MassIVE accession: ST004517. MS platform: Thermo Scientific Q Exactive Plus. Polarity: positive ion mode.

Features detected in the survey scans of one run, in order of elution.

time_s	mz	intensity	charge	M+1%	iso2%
786	366.2848	1.5e6	-	-	-
786	551.3941	7.7e5	2	58	-
786	322.2586	6.6e5	-	-	-
786	243.6186	6.6e5	-	-	-
786	498.3629	6.5e5	-	-	-
786	199.1689	5.9e5	-	-	-
786	349.2582	4.6e5	-	-	-
787	395.2790	1.6e6	1	25	-
787	454.3369	9.7e5	-	-	-
787	472.3415	8.0e5	-	-	-
787	435.2712	7.1e5	-	-	-
787	439.3566	6.4e5	1	28	-
787	444.3679	6.1e5	1	23	-
787	486.2294	6.0e5	-	-	-
787	529.3811	8.2e5	2	63	-
787	207.0175	4.8e5	-	-	-
788	507.3682	9.9e5	2	52	-
789	600.4312	2.5e6	1	32	7
789	485.3551	9.1e5	2	57	-
789	399.3578	7.3e5	-	-	-
790	512.3422	3.7e6	1	28	-
790	394.2773	1.6e6	-	-	-
790	306.2426	1.2e6	-	-	-
790	672.4886	1.1e6	1	33	-
790	463.3421	9.4e5	2	48	-
790	441.3291	6.7e5	2	50	-
790	470.3839	4.5e5	-	-	-
790	602.4103	4.5e5	2	46	-
791	584.4000	1.1e6	1	35	-
791	580.3974	4.6e5	2	58	-
792	311.1674	1.3e6	-	-	-
792	184.9855	9.3e5	-	-	-
792	365.3201	8.1e5	1	24	-
792	496.3387	6.5e5	-	-	-
792	558.3844	4.9e5	2	62	-
793	426.3574	2.6e6	1	29	-
793	746.5251	5.7e5	1	41	-
793	536.3711	5.4e5	2	42	-
794	468.3680	2.9e6	1	26	-
794	415.3205	1.7e6	1	31	-
794	397.3100	5.6e5	-	-	-
795	293.2111	1.4e6	1	20	-
795	457.3674	8.9e5	1	26	-
795	291.1955	7.4e5	-	-	-
795	276.1595	6.5e5	-	-	-
795	492.3450	6.0e5	2	43	-
795	438.3062	5.2e5	-	-	-
795	658.4373	4.9e5	1	42	-
796	470.3323	4.4e5	2	55	-
797	584.3631	6.3e5	1	31	-
798	556.4033	8.6e5	1	29	-
798	715.5195	5.4e5	1	50	-
798	275.1230	5.4e5	-	-	-
798	598.4156	4.7e5	1	28	-
798	196.1516	9.0e5	-	-	-
798	627.4315	5.2e5	1	38	19
799	556.3690	3.0e6	1	28	4
799	732.5461	2.7e6	1	44	10
799	326.3781	2.0e6	1	24	-
799	237.2214	1.5e6	-	-	-
799	512.3788	1.2e6	1	29	-
799	368.1882	8.5e5	-	-	-
799	334.2740	6.1e5	-	-	-
799	624.4426	5.6e5	2	59	-
799	399.3257	5.3e5	-	-	-
799	355.3682	4.9e5	1	24	-
800	518.3211	2.0e6	1	27	-
800	296.1464	8.6e5	-	-	-
800	602.4290	5.6e5	2	72	-
801	468.3527	2.4e6	1	25	-
801	580.4158	7.4e5	2	57	-
801	366.2849	7.2e5	-	-	-
801	410.3109	6.0e5	-	-	-
801	322.2587	5.0e5	-	-	-
802	424.3265	3.3e6	1	21	-
802	380.3005	2.6e6	1	21	-
802	643.1416	2.5e6	1	35	-
802	621.1595	1.9e6	-	-	-
802	498.2822	1.1e6	1	22	-
802	385.2559	6.5e5	-	-	-
802	429.2821	5.8e5	-	-	-
802	369.3838	4.9e5	1	29	-
802	358.3679	3.0e6	1	25	3
802	455.3518	1.5e6	1	34	-
802	454.3889	1.3e6	1	34	-
802	437.3412	1.0e6	1	35	-
802	558.4027	8.1e5	2	56	-
802	363.2739	7.1e5	-	-	-
802	336.2744	6.2e5	-	-	-
802	365.3202	5.5e5	-	-	-
802	687.1677	5.0e5	-	-	-
802	341.2299	4.5e5	-	-	-
803	536.3893	8.6e5	2	57	-
803	534.4514	5.6e5	-	-	-
803	493.3525	4.7e5	-	-	-
804	514.3764	1.0e6	2	59	-
804	297.2426	6.0e5	-	-	-
805	471.3397	8.1e5	2	54	-
805	413.3738	7.5e5	-	-	-
806	570.3846	2.5e6	1	29	-
806	449.3269	1.2e6	2	45	-
806	311.1640	8.6e5	-	-	-
806	361.2348	8.5e5	-	-	-
806	492.3633	7.5e5	2	62	-
806	658.4731	1.5e6	1	36	-
807	427.3137	1.8e6	2	47	-
807	336.5434	1.8e6	2	43	-
807	599.1154	1.7e6	-	-	-
807	357.0567	1.7e6	2	38	-
807	577.1335	1.1e6	-	-	-
807	470.3502	9.5e5	2	45	-
807	642.4418	8.3e5	1	30	-
807	730.5304	7.9e5	1	34	-
807	378.5703	7.1e5	-	-	-
807	473.3622	6.3e5	-	-	-
808	450.2039	3.0e6	1	28	28
808	235.1693	2.1e6	1	17	-
808	433.1775	2.1e6	-	-	-
808	792.5671	1.3e6	1	45	-
808	271.2267	9.8e5	-	-	-
808	405.3006	8.4e5	2	48	-
808	435.1738	5.9e5	-	-	-
808	565.3920	4.8e5	2	56	-
808	396.7875	4.8e5	-	-	-
809	322.2587	3.5e6	-	-	-
809	748.5407	3.1e6	1	41	-
809	428.3732	2.3e6	1	27	-
809	327.2140	2.2e6	-	-	-
809	249.1849	1.5e6	-	-	-
809	305.2321	7.5e5	-	-	-
809	448.3371	5.8e5	2	46	-
809	287.2216	5.3e5	-	-	-
809	438.2975	2.7e6	1	23	-
809	521.3655	5.5e5	2	60	-
809	630.4421	4.7e5	-	-	-
810	371.2402	2.0e6	1	25	-
810	542.3892	1.4e6	1	21	24
810	522.3545	1.2e6	1	30	-
810	586.4156	8.6e5	-	-	-
810	349.2584	6.2e5	-	-	-
810	642.4057	5.6e5	1	33	-
810	414.2273	5.0e5	-	-	-
811	454.3372	3.2e6	1	24	-
811	498.3632	2.1e6	1	24	52
811	415.2665	1.1e6	1	18	-
811	665.4444	6.8e5	-	-	-
811	643.4625	6.3e5	-	-	-
811	804.5668	4.8e5	-	-	-
811	499.3523	4.5e5	-	-	-
811	614.4470	4.5e5	-	-	-
811	459.2927	4.4e5	-	-	-
812	599.4361	1.2e6	1	30	-
812	621.4178	1.2e6	-	-	-
812	522.3735	4.5e5	-	-	-
813	570.4207	1.2e6	-	-	-
813	454.3886	1.0e6	1	41	-
813	480.3446	6.8e5	-	-	-
813	477.3400	5.4e5	2	61	-
813	675.4767	5.2e5	2	66	-
813	577.3918	2.9e6	1	36	-
813	555.4099	2.6e6	-	-	-
813	317.2087	1.6e6	1	19	-
813	299.2581	1.3e6	-	-	-
813	277.2162	1.2e6	-	-	-
813	656.4577	5.9e5	1	39	-
813	653.4631	5.6e5	2	96	-
814	614.4103	3.5e6	1	40	8
814	478.3477	2.1e6	2	45	-
814	526.3944	1.3e6	1	33	-
814	387.2842	5.2e5	-	-	-
815	263.2370	2.0e6	-	-	-
815	468.3884	1.6e6	-	-	-
815	89.0585	1.4e6	-	-	-
815	353.1773	1.1e6	-	-	-
815	247.2267	1.0e6	-	-	-
815	501.3543	9.8e5	1	23	-
815	447.8214	8.2e5	-	-	-
815	631.4503	8.1e5	2	79	-
815	264.2531	6.5e5	-	-	-
815	394.2037	6.2e5	-	-	-
815	479.3728	6.1e5	-	-	-
815	107.0702	5.9e5	-	-	-
815	512.4147	5.8e5	-	-	-
815	541.5378	5.6e5	-	-	-
815	685.4726	4.7e5	1	56	-
816	151.0964	3.4e6	-	-	-
816	424.3626	1.9e6	-	-	-
816	482.3688	1.5e6	-	-	-
816	195.1225	1.3e6	-	-	-
816	89.0600	1.2e6	-	-	-
816	239.1489	1.1e6	-	-	-
816	609.4372	1.0e6	2	77	-
816	85.1001	9.9e5	-	-	-
816	85.1016	9.3e5	-	-	-
816	269.2087	8.8e5	-	-	-
816	97.4242	7.4e5	-	-	-
816	133.0860	6.2e5	-	-	-
816	795.5434	5.8e5	1	40	-
816	707.4549	4.8e5	-	-	-
817	322.2739	2.2e6	1	25	-
